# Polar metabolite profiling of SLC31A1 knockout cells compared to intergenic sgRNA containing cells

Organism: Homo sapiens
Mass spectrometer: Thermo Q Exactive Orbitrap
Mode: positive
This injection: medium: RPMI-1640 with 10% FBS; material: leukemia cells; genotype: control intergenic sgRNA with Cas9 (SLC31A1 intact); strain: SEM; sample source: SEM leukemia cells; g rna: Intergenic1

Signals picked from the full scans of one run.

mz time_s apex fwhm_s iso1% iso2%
197.092 265 1.8e6 24 - -
107.060 265 1.1e6 10 12 -
172.060 265 7.1e5 34 - -
187.071 265 7.0e5 15 - -
120.065 265 5.8e5 22 - -
143.094 265 4.0e5 10 - -
241.099 265 4.0e5 14 - -
84.044 266 3.4e5 39 - -
97.076 267 8.6e5 10 - -
143.038 267 7.1e5 10 - -
414.028 267 5.8e5 22 - -
259.045 267 3.5e5 28 - -
73.076 268 1.5e6 8 - -
130.050 268 9.4e5 22 - -
143.128 268 9.1e5 18 - -
199.071 268 7.9e5 33 - -
258.080 268 5.0e5 46 - -
90.108 268 2.7e5 5 - -
241.028 268 2.4e5 5 - -
112.087 269 1.3e6 7 - -
101.071 269 9.5e5 8 - -
140.082 269 7.1e5 10 - -
255.043 269 7.0e5 5 - -
137.082 269 6.7e5 8 - -
154.097 269 6.4e5 8 - -
136.087 269 5.2e5 7 - -
126.067 269 4.4e5 7 - -
110.071 269 4.3e5 7 - -
152.082 269 4.0e5 5 - -
181.108 269 3.7e5 5 - -
194.104 269 3.2e5 5 - -
170.092 269 3.0e5 6 - -
139.098 269 2.8e5 16 - -
165.114 269 2.6e5 33 - -
123.066 269 2.4e5 5 - -
319.020 269 2.4e5 11 - -
175.097 269 2.2e5 6 - -
210.133 271 1.8e6 16 13 -
184.108 271 3.3e5 11 - -
457.200 271 3.0e5 23 - -
